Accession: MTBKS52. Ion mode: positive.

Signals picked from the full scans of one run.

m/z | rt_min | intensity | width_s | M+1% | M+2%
607.160 | 5.19 | 2.4e1 | 4 | - | -
799.172 | 5.20 | 4.6e1 | 4 | - | -
503.179 | 5.22 | 5.2e1 | 4 | - | -
113.963 | 5.23 | 5.0e1 | 10 | - | -
111.983 | 5.23 | 1.6e1 | 6 | - | -
141.961 | 5.23 | 3.5e1 | 3 | - | -
463.111 | 5.24 | 3.1e1 | 2 | - | -
817.233 | 5.26 | 1.9e1 | 4 | - | -
550.228 | 5.27 | 2.6e1 | 4 | - | -
128.951 | 5.28 | 3.4e1 | 3 | - | -
112.014 | 5.28 | 1.7e1 | 5 | - | -
1353.311 | 5.29 | 1.6e1 | 2 | - | -
741.180 | 5.29 | 2.8e1 | 6 | - | -
588.073 | 5.30 | 7.5e1 | 4 | - | -
525.117 | 5.30 | 5.3e1 | 5 | 33 | -
1532.270 | 5.30 | 4.1e1 | 3 | - | -
508.112 | 5.30 | 2.1e1 | 4 | - | -
757.191 | 5.31 | 8.2e1 | 4 | 49 | 20
999.230 | 5.31 | 2.0e1 | 4 | - | -
355.084 | 5.32 | 2.2e1 | 3 | - | -
1010.204 | 5.32 | 1.8e1 | 5 | - | -
469.037 | 5.34 | 4.4e1 | 3 | - | -
948.113 | 5.34 | 2.2e1 | 2 | - | -
186.952 | 5.34 | 1.8e1 | 3 | - | -
469.030 | 5.36 | 2.1e1 | 4 | - | -
111.983 | 5.37 | 1.7e1 | 4 | - | -
801.194 | 5.38 | 3.8e1 | 3 | 31 | -
835.244 | 5.40 | 8.2e1 | 3 | - | -
837.254 | 5.40 | 2.5e1 | 3 | - | -
838.231 | 5.40 | 2.3e1 | 3 | - | -
815.202 | 5.40 | 1.6e1 | 3 | - | -
130.967 | 5.40 | 4.1e1 | 7 | - | -
110.018 | 5.42 | 1.7e1 | 9 | - | -
521.219 | 5.42 | 1.7e1 | 5 | - | -
479.110 | 5.42 | 1.6e1 | 5 | - | -
520.226 | 5.43 | 6.7e1 | 8 | - | -
771.213 | 5.45 | 4.4e1 | 4 | - | -
776.208 | 5.45 | 2.4e1 | 4 | - | -
112.016 | 5.46 | 2.3e1 | 4 | - | -
491.119 | 5.47 | 5.2e1 | 3 | - | -
128.951 | 5.47 | 4.1e1 | 11 | - | -
392.244 | 5.49 | 4.2e1 | 3 | - | -
175.145 | 5.51 | 5.1e1 | 4 | - | -
746.195 | 5.52 | 7.6e1 | 4 | - | -
130.966 | 5.52 | 5.1e1 | 31 | - | -
963.268 | 5.52 | 4.2e1 | 3 | - | -
197.151 | 5.52 | 2.2e1 | 2 | - | -
771.197 | 5.53 | 6.4e1 | 4 | 40 | -
671.180 | 5.54 | 6.5e1 | 3 | - | -
714.192 | 5.54 | 5.6e1 | 3 | - | -
711.183 | 5.54 | 2.3e1 | 3 | - | -
823.225 | 5.54 | 2.1e1 | 4 | - | -
776.168 | 5.54 | 1.9e1 | 3 | - | -
759.189 | 5.55 | 7.9e1 | 5 | - | -
736.210 | 5.55 | 4.5e1 | 4 | - | -
517.149 | 5.55 | 4.2e1 | 2 | - | -
718.206 | 5.55 | 2.3e1 | 3 | - | -
177.051 | 5.56 | 3.1e1 | 3 | - | -
177.056 | 5.56 | 1.7e1 | 5 | - | -
836.254 | 5.57 | 3.7e1 | 2 | - | -
592.199 | 5.57 | 3.0e1 | 3 | - | -
823.047 | 5.57 | 1.7e1 | 4 | - | -
557.152 | 5.58 | 7.2e1 | 3 | - | -
433.234 | 5.58 | 4.2e1 | 2 | - | -
110.014 | 5.58 | 1.6e1 | 7 | - | -
141.957 | 5.59 | 3.6e1 | 4 | - | -
115.963 | 5.60 | 1.5e1 | 5 | - | -
497.194 | 5.62 | 3.4e1 | 3 | - | -
112.015 | 5.62 | 2.0e1 | 21 | - | -
130.007 | 5.62 | 1.6e1 | 8 | - | -
186.953 | 5.63 | 3.3e1 | 7 | - | -
741.194 | 5.63 | 2.3e1 | 4 | - | -
158.005 | 5.66 | 3.1e1 | 6 | - | -
141.961 | 5.67 | 3.7e1 | 8 | - | -
748.233 | 5.67 | 1.9e1 | 3 | - | -
171.991 | 5.68 | 1.5e1 | 3 | - | -
157.998 | 5.71 | 2.9e1 | 2 | - | -
741.182 | 5.72 | 7.4e1 | 5 | - | -
128.953 | 5.73 | 4.5e1 | 3 | - | -
111.015 | 5.75 | 3.9e1 | 4 | - | -
115.966 | 5.75 | 1.6e1 | 7 | - | -
456.238 | 5.77 | 3.2e1 | 3 | - | -
1209.774 | 5.79 | 6.4e1 | 6 | - | -
847.198 | 5.79 | 1.7e1 | 3 | - | -
1428.898 | 5.81 | 4.4e1 | 2 | - | -
128.952 | 5.81 | 4.2e1 | 2 | - | -
1130.128 | 5.83 | 2.1e1 | 2 | - | -
1309.924 | 5.84 | 5.4e1 | 3 | - | -
719.201 | 5.84 | 3.7e1 | 3 | - | -
128.949 | 5.85 | 4.9e1 | 9 | - | -
111.981 | 5.86 | 1.9e1 | 8 | - | -
113.963 | 5.87 | 6.5e1 | 63 | - | -
141.958 | 5.89 | 4.4e1 | 31 | - | -
158.003 | 5.89 | 2.8e1 | 5 | - | -
115.965 | 5.89 | 1.9e1 | 7 | - | -
186.954 | 5.90 | 2.7e1 | 6 | - | -
831.217 | 5.91 | 3.9e1 | 4 | - | -
329.980 | 5.92 | 6.9e1 | 2 | - | -
110.017 | 5.92 | 2.2e1 | 29 | - | -
237.952 | 5.93 | 5.7e1 | 3 | - | -
